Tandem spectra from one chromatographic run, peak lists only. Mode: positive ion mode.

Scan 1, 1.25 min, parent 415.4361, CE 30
mz <- c(119.0853, 120.0887)
intensity <- c(999, 59)

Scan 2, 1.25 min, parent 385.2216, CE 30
mz <- c(88.1126, 91.0089, 102.0916, 119.0853, 169.8289)
intensity <- c(427, 467, 999, 734, 466)

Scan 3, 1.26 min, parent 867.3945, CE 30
mz <- c(184.0730, 437.1935, 453.1670, 454.1716)
intensity <- c(171, 179, 999, 67)

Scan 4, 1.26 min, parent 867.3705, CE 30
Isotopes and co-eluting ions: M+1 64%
mz <- c(184.0734, 437.1955, 453.1675, 454.1739)
intensity <- c(226, 171, 999, 44)

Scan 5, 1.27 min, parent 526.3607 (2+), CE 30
mz <- c(123.1166, 202.1076, 284.1856, 334.7287, 375.7677, 385.2679, 485.2814, 526.3607, 868.5529, 869.5562)
intensity <- c(159, 98, 75, 107, 176, 75, 71, 999, 390, 181)

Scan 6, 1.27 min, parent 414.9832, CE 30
mz <- c(119.0854)
intensity <- c(999)

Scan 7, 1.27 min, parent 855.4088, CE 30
mz <- c(184.0737, 291.1695, 437.1948, 439.2040, 454.0789, 521.8836)
intensity <- c(999, 188, 405, 370, 184, 186)

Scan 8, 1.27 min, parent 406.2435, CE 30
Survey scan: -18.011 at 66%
mz <- c(88.1120, 97.0648, 106.9569, 149.0236, 306.1696)
intensity <- c(839, 444, 518, 926, 999)

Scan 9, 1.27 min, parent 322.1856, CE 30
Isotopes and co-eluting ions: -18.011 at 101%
mz <- c(87.3840, 91.6826, 99.0445, 160.2570)
intensity <- c(884, 999, 893, 874)

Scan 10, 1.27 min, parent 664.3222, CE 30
mz <- c(115.1219, 184.0734, 250.1706, 495.2668, 594.6972)
intensity <- c(211, 999, 254, 517, 251)

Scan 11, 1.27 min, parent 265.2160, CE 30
mz <- c(53.5270, 64.1522, 71.7844, 74.7496, 78.7070, 143.4265)
intensity <- c(882, 863, 824, 855, 834, 999)

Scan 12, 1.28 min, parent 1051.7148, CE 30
mz <- c(116.8580, 123.1161, 166.1590, 184.1688, 385.2663, 467.3488, 668.4446, 750.5228, 868.5408, 1051.7136)
intensity <- c(45, 58, 47, 49, 152, 120, 151, 122, 42, 999)

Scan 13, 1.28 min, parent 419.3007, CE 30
mz <- c(59.0602, 102.8532, 119.0857, 120.0890, 121.0917, 227.9711, 236.1043, 419.3035)
intensity <- c(218, 210, 382, 433, 206, 164, 409, 999)

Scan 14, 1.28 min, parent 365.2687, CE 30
mz <- c(79.5995, 103.3024, 119.5642, 183.7800, 255.6696, 288.1274, 326.4134)
intensity <- c(882, 882, 939, 999, 878, 970, 818)

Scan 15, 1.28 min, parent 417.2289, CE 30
mz <- c(119.0853, 120.0886, 121.0921)
intensity <- c(999, 647, 144)

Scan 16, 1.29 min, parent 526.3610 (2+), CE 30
mz <- c(123.1165, 202.1064, 284.1855, 335.2295, 376.2678, 385.2694, 527.8658, 868.5516, 869.5552, 870.5569)
intensity <- c(406, 274, 230, 189, 366, 228, 252, 282, 999, 365)

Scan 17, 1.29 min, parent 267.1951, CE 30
mz <- c(70.0236, 109.0650, 109.1010, 169.0860, 192.1755, 209.1163, 267.1968)
intensity <- c(488, 525, 999, 776, 961, 750, 816)

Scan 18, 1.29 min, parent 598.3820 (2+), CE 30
mz <- c(184.1705, 202.1076, 218.0501, 406.7483, 447.7889, 548.3399, 598.3826, 729.4216, 1012.5951, 1013.5888)
intensity <- c(158, 80, 61, 137, 194, 164, 999, 94, 264, 104)

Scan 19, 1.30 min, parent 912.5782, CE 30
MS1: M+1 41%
mz <- c(184.0731, 184.1693, 246.1326, 285.1806, 328.2128, 467.3484, 529.3146, 611.3930, 812.4947, 912.5765)
intensity <- c(769, 463, 337, 140, 270, 121, 215, 158, 135, 999)

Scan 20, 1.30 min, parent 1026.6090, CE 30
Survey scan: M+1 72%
mz <- c(123.1166, 184.0731, 184.1701, 216.1227, 298.2013, 385.2698, 494.7719, 643.3586, 725.4246, 1026.6082)
intensity <- c(144, 72, 230, 298, 117, 169, 77, 76, 81, 999)

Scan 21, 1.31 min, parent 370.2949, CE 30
mz <- c(85.0283, 88.1119, 99.0434, 109.1015, 370.2910)
intensity <- c(556, 999, 623, 404, 845)

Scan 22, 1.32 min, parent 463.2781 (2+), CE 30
mz <- c(99.0440, 119.0858, 120.0890, 123.1171, 216.1237, 256.1912, 334.7286, 356.7444, 413.7571, 414.2598)
intensity <- c(451, 872, 567, 426, 999, 653, 701, 405, 468, 623)

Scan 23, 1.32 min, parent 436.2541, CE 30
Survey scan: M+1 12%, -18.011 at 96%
mz <- c(59.0604, 99.0439, 247.8651, 303.1204, 390.1918)
intensity <- c(624, 869, 711, 999, 632)

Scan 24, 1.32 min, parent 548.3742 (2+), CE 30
mz <- c(123.1167, 146.1176, 184.1695, 284.1845, 397.7813, 398.2804, 498.8315, 548.3746, 912.5781, 913.5786)
intensity <- c(87, 207, 122, 95, 107, 90, 90, 999, 132, 76)

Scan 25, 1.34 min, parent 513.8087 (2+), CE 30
mz <- c(116.1068, 123.1166, 202.1073, 216.1225, 334.7272, 360.1658, 406.7493, 407.2519, 513.8105, 843.4427)
intensity <- c(208, 549, 304, 864, 220, 319, 374, 262, 999, 202)

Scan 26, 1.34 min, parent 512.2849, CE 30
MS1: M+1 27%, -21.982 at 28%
mz <- c(133.0859, 142.9329, 327.2024, 369.2831)
intensity <- c(999, 854, 877, 872)

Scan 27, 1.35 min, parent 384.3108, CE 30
mz <- c(61.9218, 88.1118, 102.0914, 119.0855, 123.1164, 143.8842, 232.1174, 384.3136)
intensity <- c(331, 999, 579, 763, 312, 304, 330, 999)

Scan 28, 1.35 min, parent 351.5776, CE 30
mz <- c(102.0913, 109.1014, 111.0797, 113.0597, 121.1011, 123.0808, 123.1169, 193.1384, 202.1072, 270.9957)
intensity <- c(999, 280, 266, 352, 305, 364, 533, 550, 484, 488)

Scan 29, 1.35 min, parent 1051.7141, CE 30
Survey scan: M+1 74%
mz <- c(166.1591, 202.1095, 209.0594, 385.2713, 467.3503, 668.4502, 669.4577, 751.5259, 869.5525, 1051.7139)
intensity <- c(484, 391, 661, 947, 999, 452, 444, 507, 606, 556)

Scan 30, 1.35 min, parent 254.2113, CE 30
mz <- c(100.1121, 155.1067, 199.1300, 221.1368, 254.2126)
intensity <- c(714, 999, 606, 510, 637)

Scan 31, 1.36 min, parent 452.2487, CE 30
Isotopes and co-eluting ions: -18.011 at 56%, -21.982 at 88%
mz <- c(60.3248, 60.5804, 64.1804, 66.2595, 71.7660, 73.1753, 73.4571, 81.6585, 101.2649)
intensity <- c(960, 879, 852, 999, 829, 816, 891, 909, 867)

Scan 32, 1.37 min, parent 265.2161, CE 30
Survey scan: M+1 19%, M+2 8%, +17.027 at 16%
mz <- c(71.0856, 122.0436, 123.1166, 165.1277, 265.2173)
intensity <- c(373, 332, 332, 611, 999)

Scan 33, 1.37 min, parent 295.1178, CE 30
mz <- c(83.0488, 83.0858, 97.0777, 99.0442, 109.1010, 123.0803, 133.0654, 135.1175, 277.2162, 295.1144)
intensity <- c(317, 343, 305, 308, 695, 351, 381, 402, 330, 999)

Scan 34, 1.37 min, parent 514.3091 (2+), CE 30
mz <- c(123.1163, 202.1067, 216.1232, 334.7289, 356.7042, 360.1663, 406.7477, 407.2502, 463.7657, 514.3091)
intensity <- c(999, 350, 948, 551, 410, 466, 708, 455, 406, 870)

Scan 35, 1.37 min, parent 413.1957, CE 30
mz <- c(111.0441, 129.0549, 133.0647, 298.9290)
intensity <- c(325, 339, 999, 221)

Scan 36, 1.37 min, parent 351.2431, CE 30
mz <- c(97.0645, 102.0912, 111.0801, 121.1017, 123.1170, 161.9607, 193.1387, 252.9834, 270.9924, 334.7305)
intensity <- c(316, 999, 354, 333, 802, 352, 594, 375, 602, 383)

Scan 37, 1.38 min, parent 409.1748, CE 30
mz <- c(59.8707, 71.6377, 90.5768, 104.5500, 107.0741, 127.5860, 409.1767)
intensity <- c(176, 165, 172, 183, 171, 176, 999)

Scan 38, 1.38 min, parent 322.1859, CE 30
mz <- c(52.0304, 154.1513, 159.0800, 287.2884)
intensity <- c(756, 714, 999, 778)

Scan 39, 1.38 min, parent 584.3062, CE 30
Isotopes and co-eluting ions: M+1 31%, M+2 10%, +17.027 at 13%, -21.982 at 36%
mz <- c(89.0597, 123.0804, 123.1169, 152.0925, 225.1096)
intensity <- c(861, 855, 999, 796, 829)

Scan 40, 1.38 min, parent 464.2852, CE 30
mz <- c(88.1119, 123.1167, 215.0777, 216.1223, 256.1871, 303.1428, 334.7257, 413.7542)
intensity <- c(562, 879, 439, 999, 467, 457, 614, 655)

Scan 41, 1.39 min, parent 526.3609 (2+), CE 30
mz <- c(123.1166, 184.1693, 202.1071, 334.7276, 375.7665, 376.2682, 385.2694, 526.3609, 868.5519, 869.5549)
intensity <- c(155, 111, 93, 92, 233, 93, 97, 999, 389, 179)

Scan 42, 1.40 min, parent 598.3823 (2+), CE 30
mz <- c(184.1697, 406.7481, 407.2498, 447.7890, 448.2893, 548.3394, 548.8336, 598.3841, 729.4130, 1012.5937)
intensity <- c(184, 130, 108, 213, 137, 201, 126, 999, 102, 132)

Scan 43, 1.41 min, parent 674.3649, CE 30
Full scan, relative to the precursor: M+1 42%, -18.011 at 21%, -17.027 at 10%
mz <- c(130.0858, 184.0731, 211.1072, 243.1336)
intensity <- c(59, 999, 60, 624)

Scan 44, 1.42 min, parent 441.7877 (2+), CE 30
mz <- c(102.0911, 123.1165, 202.1070, 216.1226, 234.1771, 334.7274, 335.2294, 441.7877, 585.3737, 699.4056)
intensity <- c(999, 415, 223, 746, 170, 606, 195, 861, 281, 340)

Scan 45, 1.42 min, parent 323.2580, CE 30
mz <- c(70.0378, 109.1008, 111.0806, 121.1010, 123.1161, 137.1327, 153.1280, 250.1141, 259.8736, 323.2603)
intensity <- c(496, 683, 936, 816, 741, 597, 536, 471, 486, 999)

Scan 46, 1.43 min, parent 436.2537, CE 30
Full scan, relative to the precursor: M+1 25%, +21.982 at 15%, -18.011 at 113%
mz <- c(69.6284, 71.6139, 97.0646, 99.0800)
intensity <- c(948, 981, 914, 999)

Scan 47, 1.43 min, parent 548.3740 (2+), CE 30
mz <- c(138.4466, 146.1182, 184.1694, 397.7805, 398.2862, 498.3279, 498.8327, 548.3751, 908.6053, 912.5692)
intensity <- c(102, 290, 273, 382, 155, 140, 128, 999, 101, 203)

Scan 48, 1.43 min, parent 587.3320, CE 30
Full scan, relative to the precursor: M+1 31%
mz <- c(66.4613, 101.7226, 128.0703)
intensity <- c(44, 55, 999)

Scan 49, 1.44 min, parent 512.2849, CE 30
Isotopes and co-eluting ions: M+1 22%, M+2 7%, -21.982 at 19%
mz <- c(85.7304, 104.5483, 133.0849, 149.7449, 305.0752)
intensity <- c(922, 999, 991, 933, 959)

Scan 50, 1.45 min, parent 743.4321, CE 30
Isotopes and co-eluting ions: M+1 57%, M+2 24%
mz <- c(141.1102, 184.0730, 209.0603, 216.1240, 363.3941, 493.5264, 648.9402, 743.4315)
intensity <- c(177, 999, 505, 225, 185, 152, 161, 324)

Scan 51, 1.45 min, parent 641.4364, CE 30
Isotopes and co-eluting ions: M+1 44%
mz <- c(102.0913, 184.0737, 258.1715, 353.7062, 354.3347, 385.2730, 549.5240, 641.4336)
intensity <- c(641, 594, 206, 288, 195, 279, 205, 999)

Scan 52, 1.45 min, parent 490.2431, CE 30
mz <- c(88.1120, 99.0446, 118.1238, 119.0852)
intensity <- c(152, 66, 55, 999)

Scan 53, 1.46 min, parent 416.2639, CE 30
mz <- c(88.1120, 119.0853, 120.0886)
intensity <- c(32, 999, 588)

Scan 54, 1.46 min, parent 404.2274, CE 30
mz <- c(66.0463, 88.1119, 111.0802, 115.8430, 133.9049, 366.3709)
intensity <- c(538, 999, 538, 453, 512, 494)

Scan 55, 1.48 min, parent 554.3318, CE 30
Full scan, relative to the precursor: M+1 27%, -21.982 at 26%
mz <- c(79.8860, 88.1118, 161.1033, 373.1668)
intensity <- c(62, 999, 78, 72)

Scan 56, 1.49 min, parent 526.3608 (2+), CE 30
mz <- c(123.1166, 184.1693, 334.7274, 375.7665, 376.2681, 476.3164, 526.3608, 585.3740, 868.5515, 869.5545)
intensity <- c(116, 152, 114, 267, 97, 131, 999, 83, 263, 131)

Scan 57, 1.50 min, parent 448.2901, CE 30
mz <- c(88.1120, 100.1148, 169.0858)
intensity <- c(999, 220, 307)

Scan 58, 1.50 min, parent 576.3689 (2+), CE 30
mz <- c(123.1164, 184.0731, 202.1073, 284.1853, 312.7132, 354.4353, 576.3669, 842.6742, 868.5564, 968.5760)
intensity <- c(200, 163, 740, 147, 137, 124, 999, 142, 170, 203)

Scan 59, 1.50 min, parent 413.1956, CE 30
mz <- c(88.1120, 119.0858, 133.0650, 183.9432, 208.2404, 304.8536)
intensity <- c(999, 518, 705, 359, 351, 405)

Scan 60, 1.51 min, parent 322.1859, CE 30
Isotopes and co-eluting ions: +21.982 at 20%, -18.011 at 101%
mz <- c(64.9483, 93.0026, 252.8305, 268.7232)
intensity <- c(730, 776, 999, 754)

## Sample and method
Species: Caenorhabditis elegans
Instrument: Thermo Orbitrap ID-X Tribrid
Sample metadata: material: whole worms (day 1 adults); method: positive mode lipidomics, C18; medium: NGM plates with OP50, 51 mM NaCl; time: day 1 adult; genotype: osm-8(dr170) ptr-23(dr180) double mutant; chromatography: Reversed phase; Thermo Accucore Vanquish C18+ UHPLC (100 x 2.1mm, 1.5um)
Data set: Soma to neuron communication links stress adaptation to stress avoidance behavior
